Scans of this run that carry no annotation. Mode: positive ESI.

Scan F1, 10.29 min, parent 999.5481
mz 337.1051 intens 100
mz 338.1087 intens 17
mz 685.4375 intens 13
mz 686.4371 intens 9
mz 687.4374 intens 2

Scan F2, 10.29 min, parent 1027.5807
mz 243.1031 intens 2
mz 365.1355 intens 100
mz 366.1417 intens 19
mz 367.1401 intens 3
mz 685.4380 intens 11
mz 686.4425 intens 6
mz 1025.6752 intens 8

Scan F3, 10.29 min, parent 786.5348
mz 81.0320 intens 6
mz 87.0441 intens 5
mz 123.0900 intens 15
mz 124.0874 intens 100
mz 125.0937 intens 5
mz 782.5622 intens 11
mz 783.2174 intens 7
mz 783.4396 intens 5
mz 783.5414 intens 51
mz 783.8752 intens 56
mz 784.2108 intens 47
mz 784.5401 intens 24
mz 784.8731 intens 11
mz 786.5334 intens 32

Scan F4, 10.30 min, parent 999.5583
mz 337.1052 intens 100
mz 338.1089 intens 23
mz 339.1092 intens 3
mz 685.4377 intens 13
mz 686.4434 intens 7
mz 687.4474 intens 4
mz 999.5519 intens 2

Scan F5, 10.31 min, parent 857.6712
mz 115.0784 intens 8
mz 117.0932 intens 7
mz 175.1379 intens 7
mz 267.1750 intens 7
mz 554.8888 intens 7
mz 802.8876 intens 19
mz 803.5634 intens 10
mz 853.5961 intens 20
mz 853.7176 intens 7
mz 854.5872 intens 8
mz 855.5861 intens 12
mz 855.6491 intens 14
mz 855.6888 intens 9
mz 857.6739 intens 100

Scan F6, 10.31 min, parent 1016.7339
mz 87.0441 intens 58
mz 99.0815 intens 19
mz 117.0898 intens 19
mz 389.2536 intens 23
mz 505.3384 intens 24
mz 621.4264 intens 16
mz 679.4552 intens 24
mz 969.6794 intens 20
mz 994.6592 intens 15
mz 995.1821 intens 21
mz 995.6843 intens 25
mz 1013.7281 intens 19
mz 1015.2064 intens 73
mz 1016.7356 intens 100

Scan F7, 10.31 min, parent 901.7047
mz 87.0447 intens 7
mz 283.2578 intens 11
mz 365.1364 intens 7
mz 447.2977 intens 7
mz 898.3234 intens 6
mz 898.4814 intens 6
mz 898.6807 intens 8
mz 899.1221 intens 10
mz 899.2764 intens 13
mz 899.6105 intens 29
mz 899.6893 intens 7
mz 899.7488 intens 6
mz 899.9597 intens 15
mz 901.6953 intens 100

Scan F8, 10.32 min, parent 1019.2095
mz 117.0899 intens 3
mz 389.2515 intens 2
mz 563.3794 intens 3
mz 621.4227 intens 2
mz 679.4600 intens 3
mz 795.5487 intens 2
mz 853.5827 intens 2
mz 1015.2026 intens 6
mz 1015.7234 intens 9
mz 1016.2256 intens 16
mz 1016.7375 intens 13
mz 1017.2437 intens 7
mz 1017.6924 intens 36
mz 1019.2118 intens 100

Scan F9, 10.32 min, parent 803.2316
mz 175.1345 intens 6
mz 325.2220 intens 4
mz 331.2018 intens 5
mz 467.3157 intens 4
mz 496.8315 intens 4
mz 563.3737 intens 4
mz 680.4713 intens 5
mz 795.5447 intens 7
mz 799.5781 intens 5
mz 800.5654 intens 11
mz 800.8876 intens 9
mz 801.2432 intens 23
mz 801.5730 intens 23
mz 803.2228 intens 100

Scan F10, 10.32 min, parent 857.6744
mz 115.0746 intens 5
mz 117.0909 intens 5
mz 389.2525 intens 6
mz 496.3263 intens 5
mz 802.8835 intens 6
mz 803.2267 intens 8
mz 803.5598 intens 14
mz 803.8879 intens 5
mz 853.5790 intens 11
mz 853.7128 intens 5
mz 854.6011 intens 6
mz 854.6485 intens 7
mz 855.6096 intens 8
mz 857.6706 intens 100

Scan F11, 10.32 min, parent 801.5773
mz 87.0458 intens 100
mz 141.1042 intens 35
mz 175.1356 intens 40
mz 389.2475 intens 47
mz 438.2928 intens 62
mz 447.2996 intens 35
mz 467.3112 intens 43
mz 505.3235 intens 38
mz 525.3593 intens 48
mz 583.9047 intens 38
mz 783.8796 intens 48
mz 799.5440 intens 43
mz 799.5833 intens 41
mz 799.9075 intens 45

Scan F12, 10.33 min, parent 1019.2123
mz 87.0445 intens 2
mz 389.2509 intens 2
mz 447.2915 intens 2
mz 737.5051 intens 3
mz 853.5807 intens 4
mz 911.6283 intens 2
mz 1015.2059 intens 7
mz 1015.7119 intens 5
mz 1016.2314 intens 9
mz 1016.7352 intens 13
mz 1017.2341 intens 7
mz 1017.6132 intens 2
mz 1017.6865 intens 24
mz 1019.2098 intens 100

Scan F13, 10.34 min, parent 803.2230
mz 87.0438 intens 5
mz 117.0933 intens 4
mz 447.2926 intens 4
mz 525.3577 intens 5
mz 612.4109 intens 5
mz 641.9306 intens 4
mz 795.5435 intens 4
mz 799.5699 intens 6
mz 799.6246 intens 5
mz 800.5539 intens 12
mz 800.8815 intens 6
mz 801.2321 intens 19
mz 801.5730 intens 16
mz 803.2224 intens 100

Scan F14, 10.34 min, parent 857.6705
mz 283.2648 intens 6
mz 313.2018 intens 6
mz 331.2159 intens 5
mz 337.1048 intens 5
mz 612.4234 intens 6
mz 796.5651 intens 6
mz 803.2272 intens 13
mz 803.5424 intens 7
mz 803.8904 intens 8
mz 853.5504 intens 6
mz 854.5974 intens 8
mz 855.5844 intens 8
mz 855.6522 intens 10
mz 857.6690 intens 100

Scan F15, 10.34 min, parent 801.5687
mz 99.0824 intens 15
mz 101.0961 intens 15
mz 117.0912 intens 47
mz 175.1335 intens 23
mz 233.1728 intens 21
mz 447.2873 intens 19
mz 496.8279 intens 16
mz 737.5002 intens 18
mz 796.5458 intens 20
mz 797.5561 intens 20
mz 797.5800 intens 25
mz 799.5492 intens 21
mz 799.6410 intens 28
mz 801.5721 intens 100

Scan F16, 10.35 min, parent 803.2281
mz 117.0893 intens 8
mz 175.1342 intens 5
mz 287.1882 intens 3
mz 409.2654 intens 4
mz 438.2869 intens 5
mz 525.3510 intens 4
mz 679.4634 intens 3
mz 737.4953 intens 3
mz 799.6158 intens 6
mz 800.5591 intens 8
mz 800.8909 intens 7
mz 801.2289 intens 23
mz 801.5713 intens 28
mz 803.2205 intens 100

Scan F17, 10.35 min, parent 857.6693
mz 87.0438 intens 6
mz 117.0922 intens 5
mz 283.2652 intens 7
mz 284.2667 intens 5
mz 409.2724 intens 5
mz 802.8478 intens 5
mz 803.2131 intens 6
mz 853.5737 intens 7
mz 853.6199 intens 6
mz 854.6022 intens 5
mz 855.3420 intens 5
mz 855.5884 intens 7
mz 855.6407 intens 9
mz 857.6686 intens 100

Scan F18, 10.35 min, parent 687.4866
mz 99.0806 intens 3
mz 117.0919 intens 3
mz 247.8310 intens 3
mz 273.1856 intens 3
mz 325.2181 intens 2
mz 380.2497 intens 3
mz 467.3043 intens 3
mz 505.3417 intens 2
mz 679.4597 intens 2
mz 685.1435 intens 4
mz 685.4359 intens 100
mz 685.8229 intens 4

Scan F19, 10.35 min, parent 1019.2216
mz 87.0435 intens 2
mz 255.1598 intens 2
mz 313.1992 intens 2
mz 389.2482 intens 2
mz 621.4160 intens 3
mz 738.5129 intens 2
mz 853.5901 intens 2
mz 1015.2042 intens 5
mz 1015.6966 intens 4
mz 1016.2261 intens 12
mz 1016.7306 intens 11
mz 1017.2384 intens 8
mz 1017.6855 intens 19
mz 1019.2099 intens 100

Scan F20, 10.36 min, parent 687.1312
mz 87.0419 intens 2
mz 117.0899 intens 2
mz 175.1310 intens 2
mz 215.1454 intens 2
mz 247.8277 intens 2
mz 248.1648 intens 3
mz 389.2441 intens 3
mz 447.2938 intens 3
mz 563.3724 intens 2
mz 621.4187 intens 3
mz 679.4634 intens 2
mz 685.1432 intens 5
mz 685.4359 intens 100
mz 687.1364 intens 98

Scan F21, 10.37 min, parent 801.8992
mz 87.0434 intens 30
mz 99.0796 intens 21
mz 175.1328 intens 27
mz 267.1757 intens 20
mz 409.2661 intens 22
mz 438.2822 intens 20
mz 467.3161 intens 21
mz 679.4622 intens 30
mz 737.4952 intens 21
mz 795.5435 intens 26
mz 799.5203 intens 27
mz 799.5952 intens 37
mz 800.0277 intens 21
mz 801.8995 intens 100

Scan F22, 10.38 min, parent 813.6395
mz 175.1301 intens 5
mz 255.1522 intens 5
mz 337.1099 intens 4
mz 742.5277 intens 3
mz 809.5636 intens 3
mz 809.6761 intens 5
mz 810.5609 intens 4
mz 810.6012 intens 7
mz 810.6981 intens 4
mz 811.4972 intens 3
mz 811.5482 intens 7
mz 811.6130 intens 4
mz 811.8780 intens 5
mz 813.6394 intens 100

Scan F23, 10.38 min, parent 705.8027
mz 87.0430 intens 18
mz 115.0734 intens 7
mz 117.0890 intens 7
mz 337.0995 intens 7
mz 365.1345 intens 100
mz 366.1381 intens 33
mz 686.8026 intens 9
mz 687.1428 intens 12
mz 687.2869 intens 6
mz 687.4636 intens 13
mz 702.5388 intens 10
mz 703.4634 intens 6
mz 704.1572 intens 7
mz 705.8071 intens 54

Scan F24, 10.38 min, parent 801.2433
mz 117.0900 intens 39
mz 157.1214 intens 29
mz 186.1230 intens 52
mz 389.2490 intens 29
mz 467.3098 intens 36
mz 525.8432 intens 32
mz 612.4164 intens 48
mz 679.4633 intens 50
mz 796.5536 intens 34
mz 797.5512 intens 54
mz 797.5951 intens 29
mz 798.6165 intens 30
mz 799.6134 intens 41
mz 801.2465 intens 100

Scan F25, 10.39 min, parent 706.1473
mz 87.0448 intens 7
mz 200.1230 intens 6
mz 305.1918 intens 6
mz 325.2291 intens 8
mz 365.1341 intens 100
mz 366.1370 intens 19
mz 686.8036 intens 12
mz 687.1342 intens 15
mz 687.4759 intens 8
mz 703.5247 intens 8
mz 703.8186 intens 11
mz 704.1533 intens 9
mz 704.4871 intens 21
mz 706.1490 intens 89

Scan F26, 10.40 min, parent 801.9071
mz 87.0433 intens 53
mz 99.0804 intens 37
mz 117.0889 intens 51
mz 175.1335 intens 70
mz 233.1769 intens 36
mz 305.8773 intens 35
mz 438.2799 intens 47
mz 467.3080 intens 33
mz 496.3348 intens 38
mz 621.4133 intens 35
mz 737.5025 intens 42
mz 795.5432 intens 43
mz 799.5894 intens 39
mz 801.9073 intens 100

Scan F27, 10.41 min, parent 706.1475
mz 87.0448 intens 5
mz 233.1734 intens 5
mz 247.8291 intens 5
mz 365.1375 intens 81
mz 366.1375 intens 18
mz 686.8057 intens 10
mz 687.1514 intens 9
mz 687.4786 intens 7
mz 702.5084 intens 4
mz 703.8080 intens 9
mz 704.1524 intens 6
mz 704.4775 intens 16
mz 704.5876 intens 4
mz 706.1453 intens 100

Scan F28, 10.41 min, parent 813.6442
mz 87.0442 intens 3
mz 283.2582 intens 5
mz 762.5278 intens 3
mz 791.5216 intens 3
mz 809.5976 intens 4
mz 809.6887 intens 3
mz 810.6465 intens 3
mz 810.6945 intens 4
mz 811.2318 intens 3
mz 811.5591 intens 3
mz 811.6059 intens 3
mz 811.8616 intens 3
mz 812.0771 intens 3
mz 813.6446 intens 100

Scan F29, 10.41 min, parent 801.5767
mz 175.1292 intens 20
mz 233.1736 intens 22
mz 267.1813 intens 21
mz 380.2481 intens 22
mz 467.3097 intens 22
mz 467.8148 intens 19
mz 496.3313 intens 26
mz 505.3203 intens 18
mz 621.4174 intens 19
mz 679.4612 intens 18
mz 795.5461 intens 23
mz 799.5899 intens 27
mz 799.6395 intens 24
mz 801.5688 intens 100

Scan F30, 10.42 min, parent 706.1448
mz 81.0313 intens 14
mz 87.0438 intens 13
mz 175.1324 intens 9
mz 215.1491 intens 5
mz 233.0749 intens 5
mz 365.1370 intens 63
mz 366.1390 intens 18
mz 686.7943 intens 6
mz 687.1456 intens 5
mz 703.5275 intens 5
mz 703.8196 intens 14
mz 704.1611 intens 14
mz 704.4774 intens 16
mz 706.1499 intens 100

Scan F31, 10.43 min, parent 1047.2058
mz 87.0446 intens 7
mz 241.1073 intens 4
mz 337.1084 intens 5
mz 802.8905 intens 3
mz 994.7216 intens 4
mz 1018.2059 intens 9
mz 1023.7253 intens 3
mz 1024.1957 intens 8
mz 1024.6764 intens 4
mz 1044.2312 intens 16
mz 1044.5668 intens 3
mz 1044.7318 intens 26
mz 1045.2407 intens 23
mz 1047.2073 intens 100

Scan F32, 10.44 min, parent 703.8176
mz 81.0301 intens 11
mz 87.0448 intens 23
mz 117.0920 intens 10
mz 175.1348 intens 16
mz 186.1206 intens 10
mz 273.1872 intens 10
mz 295.8554 intens 12
mz 365.1366 intens 100
mz 366.1418 intens 20
mz 417.2510 intens 10
mz 699.9979 intens 14
mz 700.4875 intens 21
mz 701.5402 intens 11
mz 703.8190 intens 42

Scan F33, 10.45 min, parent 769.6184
mz 283.2643 intens 3
mz 284.2690 intens 2
mz 337.1089 intens 2
mz 342.2018 intens 2
mz 355.2509 intens 2
mz 456.3415 intens 2
mz 559.5197 intens 2
mz 765.5101 intens 2
mz 766.5820 intens 2
mz 767.1979 intens 2
mz 767.5433 intens 2
mz 767.6239 intens 5
mz 768.0204 intens 3
mz 769.6155 intens 100

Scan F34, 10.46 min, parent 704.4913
mz 81.0306 intens 16
mz 87.0450 intens 51
mz 117.0939 intens 27
mz 157.1218 intens 18
mz 200.1252 intens 14
mz 203.1249 intens 13
mz 215.1475 intens 14
mz 229.1416 intens 30
mz 273.1788 intens 14
mz 365.1348 intens 100
mz 371.2410 intens 12
mz 679.4569 intens 13
mz 701.5342 intens 14
mz 704.4879 intens 34

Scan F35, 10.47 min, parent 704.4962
mz 81.0311 intens 10
mz 87.0438 intens 25
mz 117.0900 intens 21
mz 124.0890 intens 10
mz 200.1214 intens 10
mz 229.1434 intens 14
mz 337.1094 intens 12
mz 365.1368 intens 100
mz 366.1394 intens 27
mz 438.2929 intens 13
mz 467.8093 intens 13
mz 621.4190 intens 11
mz 701.5254 intens 19
mz 702.1706 intens 17

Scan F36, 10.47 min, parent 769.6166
mz 194.1180 intens 2
mz 283.2654 intens 4
mz 365.1419 intens 2
mz 445.7632 intens 2
mz 485.2801 intens 2
mz 560.5162 intens 2
mz 706.1934 intens 2
mz 765.5901 intens 2
mz 765.6556 intens 2
mz 766.5488 intens 2
mz 766.6501 intens 4
mz 767.5753 intens 2
mz 767.6482 intens 2
mz 769.6177 intens 100

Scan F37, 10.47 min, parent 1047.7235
mz 81.0314 intens 3
mz 87.0435 intens 16
mz 175.1346 intens 4
mz 203.1329 intens 5
mz 475.2876 intens 3
mz 621.4277 intens 4
mz 1023.6808 intens 3
mz 1024.2037 intens 6
mz 1024.6930 intens 4
mz 1044.2323 intens 18
mz 1044.7341 intens 24
mz 1045.2285 intens 10
mz 1045.7507 intens 11
mz 1047.7146 intens 100

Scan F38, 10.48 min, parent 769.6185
mz 101.0717 intens 2
mz 102.0765 intens 2
mz 133.0905 intens 1
mz 283.2614 intens 2
mz 284.2647 intens 2
mz 559.5225 intens 1
mz 765.4693 intens 1
mz 766.6328 intens 2
mz 766.6640 intens 2
mz 767.5095 intens 2
mz 767.5511 intens 2
mz 767.6136 intens 4
mz 767.8693 intens 2
mz 769.6176 intens 100

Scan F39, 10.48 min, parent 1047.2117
mz 87.0438 intens 10
mz 121.0705 intens 2
mz 203.1276 intens 3
mz 233.1760 intens 3
mz 506.3456 intens 4
mz 702.5273 intens 3
mz 1023.6998 intens 5
mz 1024.1885 intens 9
mz 1024.7148 intens 5
mz 1044.2178 intens 18
mz 1044.7222 intens 20
mz 1045.1510 intens 3
mz 1045.2474 intens 20
mz 1047.2046 intens 100

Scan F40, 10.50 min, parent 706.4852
mz 81.0311 intens 4
mz 87.0435 intens 4
mz 117.0894 intens 6
mz 175.1318 intens 3
mz 267.1815 intens 3
mz 365.1364 intens 24
mz 366.1383 intens 5
mz 467.3079 intens 3
mz 699.4981 intens 3
mz 703.8135 intens 7
mz 704.1541 intens 11
mz 704.4897 intens 12
mz 704.8347 intens 9
mz 706.4857 intens 100

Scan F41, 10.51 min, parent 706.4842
mz 87.0447 intens 4
mz 99.0813 intens 3
mz 117.0909 intens 5
mz 215.1481 intens 3
mz 233.1749 intens 3
mz 267.1788 intens 4
mz 305.8743 intens 4
mz 365.1367 intens 21
mz 366.1443 intens 5
mz 703.8201 intens 6
mz 704.1528 intens 7
mz 704.4905 intens 11
mz 704.8336 intens 11
mz 706.4854 intens 100

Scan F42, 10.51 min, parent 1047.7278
mz 87.0410 intens 4
mz 117.0957 intens 2
mz 233.1769 intens 3
mz 853.5783 intens 3
mz 1023.7075 intens 3
mz 1024.1813 intens 2
mz 1044.2312 intens 10
mz 1044.6317 intens 2
mz 1044.7274 intens 17
mz 1045.2366 intens 11
mz 1045.2828 intens 10
mz 1045.7504 intens 9
mz 1046.1555 intens 2
mz 1047.7223 intens 100

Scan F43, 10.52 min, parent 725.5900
mz 663.4477 intens 5
mz 685.3708 intens 9
mz 685.4384 intens 100
mz 686.4442 intens 49
mz 687.4439 intens 16
mz 705.7953 intens 12
mz 706.1537 intens 10
mz 706.2154 intens 6
mz 706.4868 intens 12
mz 706.8149 intens 5
mz 707.1520 intens 9
mz 722.6218 intens 7
mz 723.4829 intens 6
mz 725.5892 intens 83

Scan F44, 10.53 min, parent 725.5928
mz 87.0438 intens 5
mz 117.0907 intens 5
mz 685.4365 intens 65
mz 686.4475 intens 32
mz 687.4389 intens 5
mz 705.4630 intens 8
mz 705.7958 intens 6
mz 706.1457 intens 10
mz 706.4887 intens 18
mz 722.5133 intens 5
mz 723.5020 intens 9
mz 723.6094 intens 7
mz 723.9941 intens 5
mz 725.5915 intens 100

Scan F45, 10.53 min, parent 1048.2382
mz 87.0434 intens 4
mz 99.0801 intens 2
mz 621.4171 intens 2
mz 737.5050 intens 3
mz 1023.6996 intens 5
mz 1024.2218 intens 2
mz 1044.2300 intens 6
mz 1044.7374 intens 10
mz 1045.2484 intens 13
mz 1045.7512 intens 8
mz 1046.2596 intens 6
mz 1046.5751 intens 4
mz 1046.7083 intens 67
mz 1048.2310 intens 100

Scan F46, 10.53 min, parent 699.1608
mz 81.0310 intens 50
mz 87.0443 intens 100
mz 117.0925 intens 70
mz 175.1325 intens 42
mz 247.8289 intens 45
mz 267.1795 intens 42
mz 305.8805 intens 34
mz 313.1944 intens 37
mz 389.2576 intens 48
mz 438.2812 intens 40
mz 467.3124 intens 45
mz 505.3362 intens 45
mz 679.4559 intens 44
mz 696.4789 intens 38

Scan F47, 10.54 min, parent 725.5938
mz 101.0723 intens 3
mz 685.4387 intens 50
mz 686.3840 intens 5
mz 686.4342 intens 26
mz 687.4466 intens 5
mz 706.0754 intens 3
mz 706.1533 intens 10
mz 706.4926 intens 6
mz 706.8160 intens 11
mz 722.6236 intens 3
mz 723.5693 intens 7
mz 723.6251 intens 3
mz 723.9998 intens 4
mz 725.5917 intens 100

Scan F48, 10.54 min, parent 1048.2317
mz 87.0440 intens 5
mz 186.1236 intens 2
mz 505.3418 intens 4
mz 621.4294 intens 2
mz 738.4393 intens 3
mz 853.5923 intens 3
mz 1023.6922 intens 3
mz 1044.2247 intens 7
mz 1044.7291 intens 10
mz 1045.2399 intens 15
mz 1045.7626 intens 9
mz 1046.2566 intens 9
mz 1046.7087 intens 47
mz 1048.2299 intens 100

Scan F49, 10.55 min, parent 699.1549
mz 87.0445 intens 100
mz 117.0913 intens 62
mz 157.1045 intens 49
mz 175.1345 intens 55
mz 215.1432 intens 52
mz 233.1723 intens 47
mz 273.1849 intens 60
mz 302.2069 intens 50
mz 325.2150 intens 47
mz 409.2718 intens 84
mz 467.3088 intens 70
mz 496.3228 intens 67
mz 560.5260 intens 47
mz 621.4072 intens 47

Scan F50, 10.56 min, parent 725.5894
mz 272.8459 intens 3
mz 685.4379 intens 45
mz 686.4429 intens 20
mz 687.4380 intens 8
mz 705.4485 intens 3
mz 705.7950 intens 3
mz 706.1580 intens 15
mz 706.4847 intens 9
mz 706.8182 intens 9
mz 707.1556 intens 3
mz 722.5215 intens 4
mz 723.5897 intens 4
mz 724.0070 intens 3
mz 725.5921 intens 100

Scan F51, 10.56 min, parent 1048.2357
mz 99.0815 intens 4
mz 157.1209 intens 2
mz 796.5507 intens 2
mz 911.6315 intens 3
mz 969.6758 intens 2
mz 1024.2043 intens 2
mz 1044.2334 intens 6
mz 1044.7341 intens 12
mz 1045.2296 intens 10
mz 1045.6426 intens 2
mz 1045.7620 intens 17
mz 1046.2490 intens 10
mz 1046.7048 intens 28
mz 1048.2327 intens 100

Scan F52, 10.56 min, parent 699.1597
mz 87.0430 intens 65
mz 117.0900 intens 97
mz 157.1064 intens 59
mz 175.1316 intens 69
mz 186.1204 intens 81
mz 233.1763 intens 55
mz 244.1668 intens 51
mz 247.8309 intens 61
mz 267.1789 intens 50
mz 380.2506 intens 70
mz 380.7506 intens 52
mz 389.2336 intens 75
mz 409.2663 intens 100
mz 679.4534 intens 52

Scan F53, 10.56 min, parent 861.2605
mz 117.0921 intens 4
mz 380.2479 intens 4
mz 438.2906 intens 4
mz 612.4212 intens 5
mz 802.8816 intens 4
mz 803.2306 intens 9
mz 803.5596 intens 11
mz 804.2396 intens 4
mz 857.6668 intens 45
mz 858.6678 intens 42
mz 858.9563 intens 4
mz 859.2787 intens 16
mz 859.6099 intens 28
mz 861.2693 intens 100

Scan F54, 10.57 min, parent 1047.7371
mz 87.0406 intens 2
mz 99.0816 intens 2
mz 795.5370 intens 3
mz 911.6115 intens 2
mz 1024.2184 intens 2
mz 1036.7468 intens 2
mz 1043.7490 intens 2
mz 1043.7946 intens 2
mz 1044.2372 intens 8
mz 1044.7323 intens 7
mz 1044.7972 intens 2
mz 1045.2462 intens 17
mz 1045.7593 intens 20
mz 1047.7294 intens 100

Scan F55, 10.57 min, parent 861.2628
mz 81.0315 intens 5
mz 447.2977 intens 5
mz 467.3124 intens 6
mz 795.5419 intens 6
mz 802.8866 intens 5
mz 803.2203 intens 9
mz 803.8972 intens 6
mz 853.5731 intens 5
mz 857.6683 intens 46
mz 858.6722 intens 20
mz 859.2764 intens 11
mz 859.6149 intens 29
mz 859.6793 intens 7
mz 861.2657 intens 100

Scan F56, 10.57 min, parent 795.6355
mz 99.0799 intens 11
mz 117.0926 intens 15
mz 233.1768 intens 13
mz 247.8321 intens 13
mz 389.2487 intens 19
mz 409.2765 intens 11
mz 467.3170 intens 26
mz 496.3334 intens 28
mz 554.3642 intens 12
mz 563.3779 intens 15
mz 612.4132 intens 13
mz 737.5123 intens 13
mz 793.4996 intens 54
mz 795.6333 intens 100

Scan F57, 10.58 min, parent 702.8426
mz 117.0907 intens 61
mz 233.1763 intens 44
mz 267.1787 intens 46
mz 305.8715 intens 51
mz 325.2178 intens 47
mz 365.1364 intens 100
mz 389.2573 intens 44
mz 409.2673 intens 47
mz 505.3327 intens 49
mz 621.4197 intens 40
mz 679.4644 intens 51
mz 699.4799 intens 74
mz 699.9840 intens 85
mz 700.4904 intens 40

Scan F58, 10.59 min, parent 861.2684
mz 117.0900 intens 4
mz 175.1344 intens 4
mz 795.5283 intens 3
mz 802.8936 intens 5
mz 803.2212 intens 7
mz 803.5713 intens 8
mz 853.5908 intens 4
mz 857.6699 intens 49
mz 858.3026 intens 6
mz 858.5875 intens 6
mz 858.6740 intens 26
mz 859.2793 intens 16
mz 859.6176 intens 19
mz 861.2663 intens 100

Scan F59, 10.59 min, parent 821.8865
mz 99.0806 intens 7
mz 337.1014 intens 9
mz 338.0840 intens 7
mz 706.1609 intens 9
mz 802.8835 intens 23
mz 803.2259 intens 16
mz 803.5382 intens 10
mz 806.8724 intens 9
mz 818.6713 intens 7
mz 819.2430 intens 11
mz 819.6064 intens 8
mz 819.8984 intens 33
mz 820.2385 intens 36
mz 821.8892 intens 100

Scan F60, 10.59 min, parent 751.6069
mz 87.0429 intens 18
mz 310.2827 intens 10
mz 692.5220 intens 9
mz 705.1591 intens 8
mz 706.1459 intens 18
mz 706.4990 intens 11
mz 706.8397 intens 12
mz 748.5232 intens 39
mz 749.0161 intens 8
mz 749.4778 intens 14
mz 749.5877 intens 11
mz 749.8518 intens 21
mz 750.0311 intens 9
mz 751.6061 intens 100

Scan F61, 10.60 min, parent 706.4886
mz 99.0802 intens 2
mz 117.0908 intens 4
mz 186.1255 intens 3
mz 215.1422 intens 2
mz 247.8321 intens 3
mz 267.1771 intens 3
mz 331.2243 intens 2
mz 365.1375 intens 10
mz 409.2715 intens 2
mz 447.2983 intens 3
mz 679.4595 intens 2
mz 704.4966 intens 7
mz 704.8362 intens 9
mz 706.4866 intens 100

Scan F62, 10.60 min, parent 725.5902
mz 87.0451 intens 6
mz 401.2314 intens 4
mz 685.3345 intens 2
mz 685.4399 intens 37
mz 686.4440 intens 16
mz 687.4406 intens 4
mz 706.1547 intens 6
mz 706.4922 intens 16
mz 706.8209 intens 5
mz 707.1437 intens 3
mz 722.4995 intens 2
mz 722.5807 intens 4
mz 723.1586 intens 4
mz 725.5929 intens 100

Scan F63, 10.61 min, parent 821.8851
mz 87.0446 intens 22
mz 101.0681 intens 9
mz 145.0894 intens 10
mz 475.2854 intens 11
mz 495.8289 intens 10
mz 802.8812 intens 23
mz 803.2286 intens 38
mz 803.5661 intens 19
mz 803.8998 intens 13
mz 804.2408 intens 9
mz 817.8769 intens 10
mz 819.9113 intens 27
mz 820.2298 intens 30
mz 821.8848 intens 100

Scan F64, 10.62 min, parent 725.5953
mz 117.0905 intens 4
mz 469.3481 intens 3
mz 685.4392 intens 29
mz 686.4395 intens 12
mz 687.4457 intens 4
mz 706.1529 intens 9
mz 706.4876 intens 12
mz 706.7457 intens 3
mz 707.1484 intens 3
mz 722.5153 intens 3
mz 723.1574 intens 4
mz 723.5037 intens 5
mz 723.9942 intens 4
mz 725.5928 intens 100

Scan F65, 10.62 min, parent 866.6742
mz 87.0450 intens 8
mz 559.5144 intens 10
mz 634.6819 intens 5
mz 749.9981 intens 5
mz 797.5834 intens 5
mz 821.5869 intens 5
mz 861.9182 intens 7
mz 862.2689 intens 11
mz 862.6170 intens 7
mz 863.5701 intens 22
mz 864.5753 intens 8
mz 864.6274 intens 8
mz 864.9520 intens 5
mz 866.6755 intens 100

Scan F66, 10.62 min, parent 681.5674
mz 337.1054 intens 52
mz 338.1100 intens 6
mz 365.1360 intens 100
mz 366.1401 intens 22
mz 367.1411 intens 3
mz 439.2094 intens 4
mz 663.4534 intens 5
mz 678.4094 intens 5
mz 678.4760 intens 3
mz 678.5236 intens 3
mz 679.4002 intens 3
mz 679.4610 intens 7
mz 679.5311 intens 3
mz 681.5674 intens 32

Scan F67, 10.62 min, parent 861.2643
mz 117.0941 intens 5
mz 175.1318 intens 5
mz 641.4473 intens 5
mz 795.5328 intens 5
mz 802.8916 intens 8
mz 803.2182 intens 8
mz 803.5603 intens 6
mz 854.5898 intens 9
mz 857.6726 intens 52
mz 858.6741 intens 32
mz 859.2704 intens 20
mz 859.6130 intens 22
mz 859.6702 intens 13
mz 861.2677 intens 100

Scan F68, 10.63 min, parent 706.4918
mz 81.0311 intens 2
mz 99.0819 intens 2
mz 117.0904 intens 3
mz 186.1238 intens 2
mz 244.1638 intens 2
mz 305.8707 intens 3
mz 325.2202 intens 3
mz 344.9004 intens 3
mz 365.1375 intens 12
mz 366.1378 intens 2
mz 438.2932 intens 2
mz 704.5005 intens 7
mz 704.8358 intens 8
mz 706.4880 intens 100

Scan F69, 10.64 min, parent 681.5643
mz 337.1033 intens 45
mz 338.1082 intens 8
mz 339.1130 intens 2
mz 365.1368 intens 100
mz 366.1356 intens 18
mz 367.1364 intens 3
mz 439.2090 intens 3
mz 495.2680 intens 2
mz 607.3971 intens 2
mz 663.4492 intens 5
mz 664.4591 intens 3
mz 678.4109 intens 11
mz 679.4204 intens 4
mz 681.5677 intens 40

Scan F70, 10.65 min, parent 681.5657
mz 117.0916 intens 2
mz 337.1068 intens 45
mz 338.1128 intens 10
mz 365.0856 intens 2
mz 365.1371 intens 100
mz 366.1405 intens 28
mz 367.1461 intens 2
mz 495.2735 intens 4
mz 551.3262 intens 5
mz 663.4572 intens 5
mz 678.4163 intens 8
mz 679.4167 intens 3
mz 679.4639 intens 4
mz 681.5655 intens 41

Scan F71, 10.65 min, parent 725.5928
mz 87.0451 intens 7
mz 117.0914 intens 3
mz 685.4377 intens 33
mz 686.4408 intens 15
mz 687.4452 intens 3
mz 706.1479 intens 16
mz 706.4872 intens 11
mz 706.8324 intens 5
mz 723.1666 intens 9
mz 723.5035 intens 13
mz 723.5768 intens 4
mz 723.8506 intens 7
mz 724.0044 intens 5
mz 725.5932 intens 100

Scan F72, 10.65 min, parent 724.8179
mz 87.0441 intens 21
mz 200.1262 intens 11
mz 283.2610 intens 10
mz 452.2792 intens 9
mz 685.4374 intens 100
mz 686.4487 intens 26
mz 687.4513 intens 14
mz 706.1445 intens 26
mz 706.4847 intens 40
mz 706.8156 intens 12
mz 721.4986 intens 9
mz 721.8660 intens 9
mz 723.1536 intens 27
mz 724.8178 intens 68

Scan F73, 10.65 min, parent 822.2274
mz 87.0456 intens 25
mz 158.9643 intens 9
mz 229.1451 intens 10
mz 802.8913 intens 10
mz 803.2238 intens 13
mz 803.5560 intens 10
mz 803.8951 intens 12
mz 804.2202 intens 10
mz 818.5742 intens 12
mz 819.5966 intens 13
mz 819.8937 intens 33
mz 820.2361 intens 38
mz 820.5704 intens 28
mz 822.2261 intens 100

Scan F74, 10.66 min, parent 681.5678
mz 117.0892 intens 3
mz 337.1056 intens 49
mz 338.1070 intens 11
mz 365.1350 intens 100
mz 366.1398 intens 24
mz 367.1403 intens 3
mz 383.1458 intens 2
mz 607.3984 intens 2
mz 663.4636 intens 4
mz 664.4599 intens 3
mz 678.4181 intens 7
mz 679.4487 intens 3
mz 681.5660 intens 64

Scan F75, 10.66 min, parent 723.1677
mz 87.0444 intens 27
mz 283.2640 intens 59
mz 284.2644 intens 19
mz 325.2110 intens 13
mz 685.4380 intens 100
mz 686.4416 intens 25
mz 719.4836 intens 18
mz 719.5997 intens 32
mz 719.9857 intens 18
mz 720.5514 intens 14
mz 720.6320 intens 39
mz 721.5131 intens 40
mz 721.6335 intens 13
mz 723.1663 intens 57

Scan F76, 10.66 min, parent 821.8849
mz 87.0429 intens 7
mz 157.1219 intens 5
mz 186.1243 intens 6
mz 359.2056 intens 5
mz 417.2500 intens 6
mz 786.0202 intens 5
mz 802.8952 intens 11
mz 803.2200 intens 15
mz 803.5547 intens 6
mz 818.9169 intens 7
mz 819.6028 intens 6
mz 819.9020 intens 24
mz 820.2405 intens 34
mz 821.8909 intens 100

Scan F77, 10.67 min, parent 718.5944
mz 87.0424 intens 15
mz 175.1345 intens 16
mz 247.1613 intens 11
mz 264.1980 intens 11
mz 273.1891 intens 13
mz 283.2619 intens 42
mz 337.1012 intens 24
mz 352.2520 intens 12
mz 715.4771 intens 35
mz 715.5504 intens 21
mz 715.5915 intens 14
mz 715.8174 intens 56
mz 716.1604 intens 17
mz 718.5994 intens 100

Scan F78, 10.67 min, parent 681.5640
mz 101.0696 intens 2
mz 117.0932 intens 3
mz 337.1056 intens 39
mz 338.1098 intens 11
mz 365.1368 intens 100
mz 366.1377 intens 20
mz 367.1446 intens 3
mz 439.2064 intens 2
mz 551.3362 intens 2
mz 663.4490 intens 5
mz 678.4208 intens 7
mz 679.4101 intens 4
mz 679.4615 intens 6
mz 681.5650 intens 67

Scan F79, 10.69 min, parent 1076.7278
mz 87.0450 intens 5
mz 803.2305 intens 2
mz 1047.7336 intens 3
mz 1048.2388 intens 3
mz 1048.7405 intens 2
mz 1073.2511 intens 40
mz 1073.5789 intens 2
mz 1073.7531 intens 55
mz 1074.2552 intens 37
mz 1074.6442 intens 1
mz 1074.7683 intens 15
mz 1074.9846 intens 2
mz 1075.1240 intens 2
mz 1076.7339 intens 100

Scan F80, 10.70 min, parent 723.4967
mz 87.0443 intens 73
mz 117.0900 intens 24
mz 200.1234 intens 13
mz 229.1418 intens 15
mz 283.2625 intens 48
mz 315.2040 intens 13
mz 685.4409 intens 100
mz 686.4383 intens 35
mz 706.4813 intens 12
mz 720.6377 intens 41
mz 721.5053 intens 37
mz 721.6309 intens 23
mz 721.8480 intens 23
mz 723.5010 intens 98

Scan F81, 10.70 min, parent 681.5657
mz 337.1053 intens 54
mz 338.1081 intens 11
mz 365.1376 intens 100
mz 366.1408 intens 24
mz 367.1430 intens 5
mz 495.2682 intens 2
mz 663.4462 intens 4
mz 664.4698 intens 2
mz 678.4099 intens 6
mz 678.4816 intens 2
mz 679.4194 intens 2
mz 679.4615 intens 4
mz 679.5433 intens 3
mz 681.5667 intens 59

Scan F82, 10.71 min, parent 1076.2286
mz 87.0444 intens 11
mz 88.0479 intens 4
mz 200.1216 intens 4
mz 399.2328 intens 4
mz 521.3543 intens 3
mz 567.3660 intens 5
mz 996.6950 intens 4
mz 1052.7219 intens 3
mz 1053.2159 intens 8
mz 1053.7192 intens 3
mz 1073.2463 intens 14
mz 1073.7465 intens 17
mz 1074.2595 intens 16
mz 1076.2262 intens 100

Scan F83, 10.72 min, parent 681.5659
mz 337.1069 intens 45
mz 338.1075 intens 13
mz 339.1097 intens 2
mz 365.0936 intens 4
mz 365.1369 intens 100
mz 366.1406 intens 24
mz 367.1388 intens 2
mz 663.4485 intens 4
mz 664.4552 intens 2
mz 678.4158 intens 7
mz 679.4489 intens 4
mz 681.5654 intens 75

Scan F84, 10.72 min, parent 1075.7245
mz 87.0451 intens 14
mz 117.0859 intens 5
mz 564.4132 intens 4
mz 725.1411 intens 4
mz 882.6021 intens 5
mz 925.9429 intens 5
mz 1052.7203 intens 4
mz 1053.2212 intens 5
mz 1053.7191 intens 6
mz 1072.6759 intens 5
mz 1073.2373 intens 24
mz 1073.7502 intens 36
mz 1074.0203 intens 4
mz 1075.7297 intens 100

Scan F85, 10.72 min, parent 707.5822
mz 81.0300 intens 11
mz 267.1741 intens 13
mz 365.1359 intens 100
mz 366.1411 intens 29
mz 438.2824 intens 10
mz 447.2902 intens 10
mz 467.3063 intens 12
mz 505.3379 intens 12
mz 704.4907 intens 10
mz 705.1703 intens 22
mz 705.4699 intens 38
mz 705.8023 intens 26
mz 706.0109 intens 10
mz 707.5860 intens 49

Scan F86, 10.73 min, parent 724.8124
mz 81.0314 intens 8
mz 87.0451 intens 18
mz 117.0926 intens 8
mz 175.1316 intens 7
mz 203.1279 intens 4
mz 229.1430 intens 4
mz 283.2682 intens 5
mz 685.4374 intens 39
mz 686.4442 intens 14
mz 706.1624 intens 8
mz 721.5137 intens 8
mz 722.5078 intens 8
mz 723.1658 intens 29
mz 724.8173 intens 100

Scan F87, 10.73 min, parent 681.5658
mz 337.1064 intens 46
mz 338.1108 intens 5
mz 365.1367 intens 100
mz 366.1404 intens 22
mz 367.1421 intens 4
mz 383.1425 intens 2
mz 439.2051 intens 2
mz 663.4560 intens 5
mz 664.4547 intens 3
mz 677.4193 intens 3
mz 678.4202 intens 6
mz 679.4315 intens 5
mz 679.4620 intens 5
mz 681.5681 intens 58

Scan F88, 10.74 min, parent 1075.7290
mz 87.0446 intens 17
mz 175.1365 intens 5
mz 235.0795 intens 3
mz 480.2932 intens 3
mz 795.5347 intens 5
mz 1052.7275 intens 7
mz 1053.2277 intens 4
mz 1071.2848 intens 5
mz 1071.7823 intens 3
mz 1072.7882 intens 4
mz 1073.0785 intens 7
mz 1073.2480 intens 19
mz 1073.7546 intens 25
mz 1075.7283 intens 100

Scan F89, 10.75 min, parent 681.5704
mz 101.0745 intens 2
mz 337.1049 intens 47
mz 338.1100 intens 8
mz 365.1371 intens 100
mz 366.1422 intens 29
mz 367.1443 intens 2
mz 551.3156 intens 2
mz 607.3784 intens 3
mz 663.4517 intens 3
mz 678.4041 intens 5
mz 679.4022 intens 5
mz 679.5579 intens 2
mz 681.5668 intens 77

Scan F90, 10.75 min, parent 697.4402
mz 101.0724 intens 15
mz 233.0768 intens 100
mz 247.8236 intens 24
mz 286.8603 intens 24
mz 311.2983 intens 16
mz 380.7570 intens 16
mz 496.3236 intens 17
mz 554.3923 intens 16
mz 559.5242 intens 14
mz 629.4489 intens 76
mz 630.4571 intens 16
mz 694.4493 intens 18
mz 695.4646 intens 26
mz 695.5251 intens 15

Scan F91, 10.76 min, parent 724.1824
mz 87.0442 intens 43
mz 117.0924 intens 26
mz 157.1230 intens 14
mz 200.1217 intens 33
mz 283.2621 intens 46
mz 305.8750 intens 18
mz 380.2545 intens 15
mz 685.4400 intens 100
mz 686.4389 intens 27
mz 720.6406 intens 21
mz 721.5158 intens 51
mz 721.6364 intens 19
mz 722.5106 intens 29
mz 724.1776 intens 47

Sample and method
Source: Homo sapiens
Acquired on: maXis
Study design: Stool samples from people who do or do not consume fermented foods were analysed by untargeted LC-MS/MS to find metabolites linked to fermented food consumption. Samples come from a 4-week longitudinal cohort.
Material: feces
Data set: Danone fermentation study
